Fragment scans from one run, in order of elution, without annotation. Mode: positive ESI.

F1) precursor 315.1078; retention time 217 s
M/Z | I
149.0237 | 100
104.9882 | 35
150.0272 | 11
98.9296 | 10
134.9571 | 7
292.9693 | 7
116.9434 | 6
110.0249 | 4
105.9935 | 4
81.0221 | 4
194.9715 | 3
274.9623 | 3
83.9870 | 2

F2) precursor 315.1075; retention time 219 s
M/Z | I
149.0240 | 100
104.9883 | 33
98.9295 | 10
150.0273 | 9
274.9544 | 7
292.9646 | 6
256.9426 | 4
129.0675 | 3
134.9582 | 3
226.9438 | 3
160.9792 | 3
123.0394 | 3
84.0297 | 3

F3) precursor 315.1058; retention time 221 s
M/Z | I
149.0231 | 100
104.9886 | 44
150.0257 | 14
98.9287 | 12
116.9438 | 7
292.9638 | 6
274.9605 | 5
212.9893 | 4
134.9552 | 3
248.9439 | 3

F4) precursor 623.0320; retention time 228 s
M/Z | I
623.0324 | 100
540.0024 | 80
477.9838 | 31
558.0146 | 29
475.9876 | 18
393.9608 | 15
413.9679 | 12
455.9812 | 11
415.9663 | 10
541.0057 | 9
331.9379 | 6
351.9467 | 5
478.9807 | 4
559.0193 | 4

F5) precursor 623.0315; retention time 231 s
M/Z | I
623.0326 | 100
540.0034 | 81
477.9840 | 34
558.0146 | 30
475.9894 | 16
393.9596 | 14
455.9807 | 12
415.9615 | 11
331.9405 | 10
413.9664 | 10
541.0071 | 9
351.9460 | 7
289.9240 | 4
353.9413 | 4

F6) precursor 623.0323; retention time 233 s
M/Z | I
623.0323 | 100
540.0023 | 83
477.9836 | 31
558.0143 | 31
475.9867 | 13
393.9594 | 12
455.9814 | 12
413.9687 | 11
415.9624 | 11
331.9364 | 8
541.0049 | 8
289.9236 | 5
478.9808 | 5
351.9480 | 5
395.9538 | 4

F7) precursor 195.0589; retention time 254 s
M/Z | I
138.0273 | 100
132.9182 | 37
150.9337 | 27
195.0588 | 26
110.0266 | 24
90.8984 | 16
98.9284 | 8
142.9188 | 8
108.9915 | 7
173.9527 | 5
111.0356 | 5

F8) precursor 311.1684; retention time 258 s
M/Z | I
209.0903 | 100
237.0893 | 23
153.0191 | 22
111.0004 | 17
210.0933 | 15
181.0918 | 11
149.0234 | 8
191.0766 | 8
181.0201 | 7
104.9874 | 7
107.0060 | 6
135.0042 | 6
125.0192 | 5
108.9827 | 4
219.0708 | 3
196.9830 | 3
145.0624 | 3
154.0228 | 3
163.0788 | 3
209.0527 | 3
98.9955 | 3
97.0174 | 2

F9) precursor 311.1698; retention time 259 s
M/Z | I
209.0907 | 100
153.0190 | 35
237.0870 | 17
191.0750 | 15
210.0949 | 11
111.0005 | 10
181.0890 | 10
163.0050 | 6
104.9895 | 6
149.0248 | 6
97.0166 | 6
145.0641 | 5
149.0576 | 5
107.0036 | 5
163.0833 | 4
116.9433 | 4
108.9838 | 4
181.0171 | 4
193.0545 | 4
98.9964 | 4
135.0797 | 3
98.9274 | 3

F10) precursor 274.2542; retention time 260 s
M/Z | I
274.2534 | 100
256.2421 | 15
88.0279 | 12
116.9416 | 6
102.0463 | 5
257.2461 | 4
106.0428 | 4
98.9279 | 3
230.2265 | 3
134.9603 | 3

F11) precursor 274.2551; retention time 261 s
M/Z | I
274.2536 | 100
256.2408 | 21
88.0275 | 11
106.0403 | 7
70.0110 | 6
102.0456 | 5
257.2469 | 4
116.9445 | 4
231.2208 | 3

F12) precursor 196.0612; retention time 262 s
M/Z | I
138.0280 | 100
150.9329 | 53
132.9186 | 52
110.0278 | 21
122.9999 | 19
142.9165 | 15
90.8995 | 13
155.9379 | 11
72.8846 | 9
98.9281 | 9
116.9459 | 7
168.9478 | 6
108.9142 | 6
154.0408 | 6

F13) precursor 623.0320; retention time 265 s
M/Z | I
623.0317 | 100
540.0032 | 74
558.0130 | 27
477.9840 | 27
393.9600 | 16
475.9886 | 16
455.9817 | 13
415.9634 | 11
413.9674 | 8
331.9383 | 8
541.0055 | 7
351.9473 | 5
457.9740 | 4
353.9404 | 3

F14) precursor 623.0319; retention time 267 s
M/Z | I
623.0317 | 100
540.0027 | 77
477.9835 | 32
558.0148 | 28
475.9880 | 16
455.9805 | 14
393.9582 | 13
415.9648 | 12
541.0050 | 10
413.9662 | 9
331.9383 | 6
351.9461 | 5
289.9253 | 4
291.9168 | 4
329.9425 | 4
457.9787 | 4
353.9407 | 4

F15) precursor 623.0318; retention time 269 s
M/Z | I
623.0319 | 100
540.0037 | 85
477.9829 | 33
558.0158 | 23
393.9596 | 17
455.9785 | 16
475.9870 | 14
415.9629 | 12
413.9680 | 10
331.9367 | 10
541.0073 | 8
351.9431 | 7
478.9846 | 5
289.9240 | 5
291.9206 | 4
353.9431 | 4

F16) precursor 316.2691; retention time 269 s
M/Z | I
149.0238 | 100
104.9885 | 41
98.9288 | 17
95.0384 | 15
109.0211 | 10
150.0253 | 8
81.0206 | 8
292.9639 | 6
234.9366 | 6
93.0213 | 6
263.2141 | 6
137.0600 | 5
107.0417 | 5
119.0434 | 5
316.2678 | 5
116.9434 | 5
175.0099 | 5

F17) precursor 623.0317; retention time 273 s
M/Z | I
623.0327 | 100
540.0026 | 75
558.0148 | 30
477.9837 | 24
393.9599 | 14
455.9806 | 13
475.9887 | 13
415.9619 | 11
413.9670 | 11
541.0057 | 9
331.9390 | 7
351.9468 | 5
353.9429 | 5
457.9759 | 4

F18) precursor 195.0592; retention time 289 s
M/Z | I
138.0274 | 100
195.0590 | 26
110.0267 | 19
132.9177 | 13
150.9314 | 13
135.0055 | 8
123.0072 | 7
139.0320 | 7
142.9150 | 5
140.9199 | 5
120.9876 | 5
70.9027 | 5

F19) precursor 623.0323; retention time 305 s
M/Z | I
623.0327 | 100
540.0021 | 75
558.0133 | 30
477.9829 | 27
475.9880 | 16
393.9608 | 13
415.9628 | 10
413.9690 | 10
541.0021 | 10
331.9392 | 8
455.9785 | 7
351.9493 | 5
559.0152 | 5

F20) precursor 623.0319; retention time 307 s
M/Z | I
623.0333 | 100
540.0027 | 73
477.9823 | 30
558.0152 | 26
455.9802 | 17
475.9872 | 15
393.9613 | 14
413.9673 | 9
415.9650 | 9
541.0072 | 8
331.9392 | 8
457.9759 | 6
351.9474 | 5
289.9263 | 4
287.9292 | 4

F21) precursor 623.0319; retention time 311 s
M/Z | I
623.0320 | 100
540.0038 | 69
477.9836 | 26
558.0127 | 26
475.9881 | 14
393.9615 | 14
415.9621 | 11
455.9806 | 10
541.0059 | 9
331.9396 | 6
413.9690 | 6
457.9788 | 5
559.0214 | 4
494.0026 | 4
289.9247 | 4

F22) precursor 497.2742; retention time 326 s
M/Z | I
497.2750 | 100
441.2092 | 30
104.9478 | 15
442.2090 | 15
385.1469 | 10
186.9656 | 8
128.9126 | 6
273.0930 | 4
176.0356 | 4

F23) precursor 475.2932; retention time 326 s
M/Z | I
363.1609 | 100
251.0241 | 94
307.0925 | 90
364.1636 | 24
252.0273 | 14
228.9606 | 14
308.0954 | 13
104.9484 | 10
419.2233 | 7
269.0323 | 7
186.9635 | 6
147.0806 | 4
309.0973 | 4
325.1083 | 3
162.0136 | 3
365.1741 | 3

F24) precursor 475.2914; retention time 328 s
M/Z | I
251.0247 | 100
307.0925 | 87
363.1596 | 86
364.1623 | 24
308.0991 | 20
419.2224 | 10
252.0314 | 8
309.0951 | 3
269.0353 | 3
174.9837 | 3
147.0810 | 2
473.3349 | 2
166.9763 | 2
473.2772 | 2
365.1541 | 2
250.9835 | 2

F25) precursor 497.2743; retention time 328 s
M/Z | I
497.2738 | 100
441.2098 | 40
104.9469 | 10
186.9663 | 7
337.0876 | 6
442.2111 | 6
443.2112 | 4
385.1425 | 4
244.9291 | 4
353.0809 | 4
128.9138 | 3
251.1088 | 3

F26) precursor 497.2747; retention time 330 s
M/Z | I
497.2759 | 100
441.2077 | 31
442.2130 | 8
186.9660 | 7
385.1393 | 4
104.9458 | 3
128.9123 | 3
162.0144 | 2
166.9748 | 2

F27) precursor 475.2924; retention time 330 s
M/Z | I
307.0928 | 100
363.1599 | 79
251.0246 | 75
308.0963 | 18
364.1620 | 16
252.0268 | 14
419.2306 | 8
473.3411 | 6
309.0991 | 5
228.9566 | 5
174.9844 | 3
365.1702 | 3
104.9484 | 3
147.0825 | 1

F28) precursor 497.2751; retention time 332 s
M/Z | I
497.2746 | 100
441.2083 | 24
442.2115 | 11
235.0272 | 2
365.1722 | 2
104.9460 | 2
186.9667 | 2
268.9813 | 2
385.1411 | 2
345.2257 | 2
353.0763 | 1
107.9224 | 1

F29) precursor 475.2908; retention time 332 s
M/Z | I
307.0931 | 100
251.0246 | 90
363.1599 | 83
364.1637 | 21
308.0962 | 16
252.0281 | 9
419.2297 | 7
473.3435 | 4
365.1635 | 4
147.0830 | 4
420.2283 | 2
104.9465 | 2
309.0928 | 2
253.0351 | 2
475.2973 | 2
228.9600 | 2
269.0366 | 1
174.9868 | 1

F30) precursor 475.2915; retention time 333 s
M/Z | I
307.0926 | 100
251.0245 | 95
363.1599 | 91
364.1624 | 21
308.0961 | 19
252.0289 | 11
419.2282 | 6
147.0794 | 3
473.3396 | 3
269.0405 | 3
365.1674 | 2
309.0998 | 2
420.2284 | 2
174.9831 | 2
381.1689 | 2
228.9630 | 1
253.0346 | 1

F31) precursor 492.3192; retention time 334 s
M/Z | I
363.1582 | 100
307.0942 | 66
251.0248 | 32
364.1634 | 22
308.0970 | 21
419.2253 | 20
441.2095 | 14
252.0300 | 8
420.2292 | 7
104.9470 | 6
365.1675 | 5
186.9657 | 3
475.2887 | 3
285.2026 | 3
162.0116 | 2

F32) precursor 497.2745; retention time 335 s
M/Z | I
497.2752 | 100
441.2091 | 30
442.2171 | 8
104.9471 | 2
385.1492 | 2
309.1090 | 2
235.0233 | 1
310.1037 | 1
365.1661 | 1
353.0733 | 1
186.9623 | 1
443.2158 | 1

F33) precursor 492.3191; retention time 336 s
M/Z | I
363.1601 | 100
307.0928 | 61
251.0255 | 43
364.1652 | 27
419.2267 | 18
308.0974 | 14
186.9656 | 13
252.0317 | 9
441.2100 | 8
104.9473 | 7
128.9132 | 7
420.2319 | 6
244.9267 | 6
365.1654 | 6
475.2936 | 5
133.0618 | 4
184.8622 | 4

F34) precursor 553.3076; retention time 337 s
M/Z | I
363.1613 | 100
307.0935 | 42
228.9586 | 24
364.1664 | 23
419.2245 | 23
251.0224 | 20
304.9519 | 16
128.9123 | 10
306.9268 | 9
222.9409 | 8
308.0973 | 8
104.9479 | 6
420.2352 | 6
550.6080 | 5
107.9212 | 5
252.0354 | 5

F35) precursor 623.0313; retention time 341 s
M/Z | I
623.0318 | 100
540.0041 | 72
477.9830 | 32
558.0138 | 32
475.9883 | 18
393.9572 | 14
455.9796 | 12
413.9654 | 12
415.9612 | 11
541.0052 | 8
351.9483 | 7
395.9500 | 6
478.9811 | 5
228.9549 | 4
457.9710 | 4
331.9441 | 4
290.9098 | 4
538.0123 | 4

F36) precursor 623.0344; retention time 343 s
M/Z | I
623.0328 | 100
540.0028 | 81
558.0153 | 31
477.9849 | 27
475.9898 | 19
455.9808 | 16
541.0065 | 15
393.9614 | 12
331.9403 | 10
413.9669 | 9
415.9633 | 9
351.9464 | 8
228.9578 | 8
457.9783 | 7
269.9166 | 5
559.0117 | 5
290.9057 | 4
329.9428 | 4

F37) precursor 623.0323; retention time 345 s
M/Z | I
623.0321 | 100
540.0026 | 72
477.9832 | 29
558.0140 | 23
475.9878 | 15
455.9764 | 13
393.9573 | 11
413.9675 | 10
415.9641 | 8
541.0076 | 7
351.9448 | 7
331.9399 | 6
228.9603 | 6
559.0179 | 5
371.9592 | 4
269.9136 | 4
457.9754 | 4

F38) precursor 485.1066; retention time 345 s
M/Z | I
485.1092 | 100
301.0412 | 6
223.0360 | 5
224.0420 | 3
225.0180 | 3

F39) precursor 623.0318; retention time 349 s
M/Z | I
623.0316 | 100
540.0034 | 78
477.9826 | 25
558.0171 | 23
475.9846 | 17
455.9778 | 11
393.9593 | 9
413.9677 | 8
541.0057 | 7
415.9666 | 6
228.9588 | 5
331.9385 | 5
457.9832 | 4
351.9423 | 4
391.9635 | 4

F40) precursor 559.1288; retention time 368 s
M/Z | I
559.1299 | 100
228.9593 | 18
184.8571 | 6
186.9641 | 5
519.2633 | 4
346.7795 | 2
357.0551 | 2
242.8232 | 2
225.0331 | 2
337.0883 | 2
301.0498 | 2
356.0531 | 2
185.8601 | 2

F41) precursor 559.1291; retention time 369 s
M/Z | I
559.1295 | 100
228.9579 | 6
184.8589 | 5
301.0425 | 4
225.0336 | 3
357.0563 | 3
223.0387 | 3
356.0550 | 3
299.0476 | 2
286.9865 | 2
284.9902 | 2
301.1963 | 2
227.0104 | 1
355.0540 | 1
128.9140 | 1
72.9942 | 1
519.2651 | 1
300.0416 | 1
358.0550 | 1
346.7769 | 1
186.9625 | 1
359.0537 | 1

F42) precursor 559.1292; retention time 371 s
M/Z | I
559.1296 | 100
301.0428 | 5
357.0562 | 5
301.1936 | 4
225.0359 | 3
223.0405 | 3
355.0548 | 3
300.0468 | 3
228.9581 | 2
356.0624 | 2
184.8571 | 2
224.0375 | 2
358.0545 | 2
284.9904 | 2
299.0426 | 1
226.0163 | 1
227.0128 | 1
286.9899 | 1
283.0278 | 1
519.2581 | 1
359.0615 | 1
186.9672 | 1

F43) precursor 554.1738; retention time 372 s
M/Z | I
355.0584 | 100
223.0386 | 88
299.0454 | 86
284.9903 | 56
225.0176 | 55
356.0577 | 30
300.0465 | 25
357.0567 | 24
224.0397 | 22
184.8580 | 19
301.0439 | 18
285.9878 | 14
371.0878 | 12
281.0291 | 10
266.9787 | 10
301.1942 | 9
226.0163 | 9
286.9878 | 9
207.0053 | 9
228.9575 | 9
359.0136 | 8
551.6292 | 8

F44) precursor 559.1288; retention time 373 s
M/Z | I
559.1292 | 100
184.8583 | 14
228.9583 | 8
301.1904 | 6
299.0460 | 6
225.0211 | 6
519.2498 | 4
301.0389 | 4
223.0382 | 4
266.8765 | 4
357.0552 | 4
242.8219 | 4
268.9772 | 3
286.9906 | 3
182.8643 | 3
80.8944 | 3
186.9706 | 3
104.9466 | 3
520.2516 | 2
356.0520 | 2

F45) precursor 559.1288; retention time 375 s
M/Z | I
559.1313 | 100
228.9585 | 11
184.8595 | 6
519.2547 | 5
223.0380 | 5
357.0557 | 4
337.0921 | 4
299.0459 | 3
242.8233 | 3
355.0543 | 3
287.9904 | 3
104.9471 | 2
284.9922 | 2
226.0403 | 2
224.0344 | 2
225.0196 | 2
520.2545 | 2
266.8757 | 2
300.0446 | 2

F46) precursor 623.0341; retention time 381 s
M/Z | I
623.0339 | 100
540.0029 | 70
477.9840 | 35
558.0115 | 30
393.9588 | 15
455.9779 | 12
415.9613 | 11
475.9897 | 11
184.8591 | 10
541.0072 | 9
331.9384 | 7
395.9569 | 5
457.9815 | 5
413.9654 | 5
391.9657 | 4
559.0149 | 4
291.9219 | 4
125.9491 | 3

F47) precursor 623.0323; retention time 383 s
M/Z | I
623.0320 | 100
540.0034 | 78
477.9842 | 33
558.0154 | 27
475.9880 | 17
393.9584 | 16
415.9603 | 12
455.9809 | 12
184.8571 | 11
413.9683 | 11
331.9398 | 10
541.0092 | 10
457.9766 | 8
351.9498 | 8
416.9576 | 4
291.9223 | 4
311.9284 | 4
287.9272 | 4
329.9414 | 4
333.9379 | 4

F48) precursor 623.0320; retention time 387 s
M/Z | I
623.0311 | 100
540.0016 | 77
477.9854 | 22
558.0136 | 17
455.9797 | 13
184.8576 | 12
475.9922 | 12
393.9589 | 10
415.9607 | 9
541.0042 | 9
331.9382 | 9
413.9677 | 8
351.9466 | 7
289.9216 | 5
373.9493 | 5
349.9502 | 4
290.9117 | 4
353.9449 | 4
333.9355 | 4
284.7962 | 4
329.9423 | 4
395.9510 | 4

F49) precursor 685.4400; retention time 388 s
M/Z | I
685.4388 | 100
184.8596 | 16
519.2527 | 16
284.7867 | 4
446.7089 | 4
346.7732 | 4
520.2599 | 3
242.8270 | 3
447.7095 | 2
369.7744 | 2

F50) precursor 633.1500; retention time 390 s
M/Z | I
633.1511 | 100
357.0551 | 4
346.7736 | 4
184.8589 | 3
356.0587 | 3
355.0538 | 3
223.0373 | 2
358.0548 | 2
299.0417 | 2
225.0354 | 1
359.0134 | 1
224.0421 | 1
361.0162 | 1
285.9913 | 1
301.0428 | 1
227.0164 | 1
225.0142 | 1
284.9927 | 1
347.7760 | 1
300.0462 | 1
371.0826 | 1
269.8476 | 1

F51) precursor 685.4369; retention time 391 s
M/Z | I
685.4377 | 100
519.2540 | 14
184.8578 | 9
346.7747 | 9
266.8713 | 5
284.8010 | 3
520.2522 | 2
302.8379 | 2

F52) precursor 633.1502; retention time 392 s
M/Z | I
633.1507 | 100
357.0546 | 5
223.0392 | 4
355.0564 | 3
356.0579 | 3
301.0447 | 3
286.9895 | 2
225.0208 | 2
284.9906 | 2
299.0458 | 2
358.0558 | 2
224.0377 | 1
346.7757 | 1
302.0412 | 1
300.0440 | 1
361.0186 | 1
285.9930 | 1
373.0853 | 1
360.0161 | 1
371.0898 | 1
374.0876 | 1
72.9928 | 1

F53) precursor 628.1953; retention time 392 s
M/Z | I
355.0565 | 100
223.0385 | 54
299.0440 | 49
284.9912 | 32
356.0573 | 29
359.0163 | 25
371.0899 | 20
225.0184 | 20
357.0568 | 18
224.0399 | 14
300.0445 | 12
281.0326 | 10
360.0186 | 9
429.0821 | 9
297.0662 | 8
373.0721 | 8
167.0218 | 7
72.9938 | 6
149.0079 | 6
372.0905 | 6
341.0019 | 6
285.9914 | 5

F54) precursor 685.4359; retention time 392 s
M/Z | I
685.4385 | 100
519.2599 | 16
184.8591 | 7
346.7734 | 5
520.2620 | 4
284.7927 | 2
185.8615 | 2
446.7034 | 2

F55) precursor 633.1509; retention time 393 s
M/Z | I
633.1521 | 100
357.0562 | 7
299.0425 | 4
355.0565 | 4
301.0431 | 4
286.9896 | 3
356.0592 | 3
284.9921 | 3
223.0376 | 3
361.0145 | 3
300.0445 | 2
225.0333 | 2
358.0576 | 2
224.0408 | 2
285.9922 | 2
359.0154 | 1
227.0168 | 1
72.9934 | 1
283.0349 | 1
346.7744 | 1
184.8587 | 1
226.0189 | 1

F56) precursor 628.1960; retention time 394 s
M/Z | I
355.0580 | 100
223.0386 | 67
299.0447 | 64
284.9905 | 37
356.0591 | 37
371.0890 | 30
225.0184 | 29
359.0168 | 28
357.0560 | 26
224.0389 | 20
300.0456 | 16
281.0308 | 16
429.0782 | 15
360.0144 | 14
167.0219 | 12
297.0651 | 12
285.9907 | 11
372.0888 | 10
184.8579 | 9
72.9934 | 8
361.0140 | 8
286.9871 | 7

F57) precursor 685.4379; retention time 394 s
M/Z | I
685.4384 | 100
519.2571 | 12
184.8565 | 8
520.2605 | 5
446.7037 | 2
346.7731 | 2
284.7952 | 2
347.7726 | 1

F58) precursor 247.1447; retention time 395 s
M/Z | I
124.0457 | 100
148.0513 | 24
184.8598 | 13
165.0785 | 10
125.0497 | 6
107.9230 | 5
149.0465 | 5
107.0141 | 5

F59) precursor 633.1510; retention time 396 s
M/Z | I
633.1511 | 100
357.0548 | 9
329.2275 | 5
299.0453 | 5
355.0580 | 4
300.0434 | 3
301.0424 | 3
223.0377 | 3
184.8592 | 3
361.0128 | 2
360.0195 | 2
346.7775 | 2
225.0337 | 2
224.0376 | 2
371.0895 | 2
286.9863 | 2
268.9800 | 2
227.0159 | 1
285.9931 | 1
373.0919 | 1
284.9975 | 1
431.0768 | 1

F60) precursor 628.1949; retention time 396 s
M/Z | I
355.0584 | 100
223.0375 | 60
299.0449 | 49
356.0576 | 38
284.9920 | 34
359.0162 | 30
371.0912 | 30
357.0548 | 23
225.0202 | 21
300.0448 | 14
281.0310 | 11
167.0224 | 9
373.0720 | 9
72.9949 | 9
297.0667 | 9
285.9907 | 9
301.0427 | 9
360.0170 | 8
429.0799 | 8
372.0877 | 8
224.0380 | 7
184.8580 | 7

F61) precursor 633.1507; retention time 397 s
M/Z | I
633.1503 | 100
357.0569 | 5
301.0463 | 5
355.0565 | 4
184.8579 | 4
356.0580 | 4
224.0395 | 3
346.7772 | 3
361.0168 | 3
286.9886 | 3
225.0233 | 3
284.9960 | 3
227.0171 | 3
300.0440 | 2
329.2313 | 2
347.7748 | 2
226.0172 | 2
284.7947 | 1
223.0418 | 1
358.0613 | 1
299.0463 | 1
304.9992 | 1

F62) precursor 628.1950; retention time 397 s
M/Z | I
355.0564 | 100
223.0383 | 41
299.0441 | 40
284.9911 | 39
356.0591 | 32
359.0173 | 29
225.0195 | 24
371.0907 | 22
184.8584 | 20
357.0579 | 17
346.7716 | 15
72.9930 | 15
300.0459 | 14
297.0699 | 12
224.0379 | 11
373.0794 | 10
285.9951 | 9
207.0074 | 8
301.0449 | 8
266.9793 | 8
284.7977 | 7
430.0778 | 7

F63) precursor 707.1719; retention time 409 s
M/Z | I
707.1712 | 100
355.0574 | 3
357.0547 | 3
223.0368 | 2
184.8582 | 2
299.0468 | 2
356.0587 | 2
361.0165 | 1
225.0389 | 1
607.3935 | 1
286.9887 | 1
359.0168 | 1
663.4550 | 1
284.7959 | 1
346.7709 | 1
224.0408 | 1
300.0457 | 1
360.0229 | 1
431.0819 | 1
266.8747 | 1
363.0106 | 1
358.0585 | 1

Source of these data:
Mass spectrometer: impact HD
Run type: blank
Data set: Human Gut Bacteria Pilot Biotransformation
Accession: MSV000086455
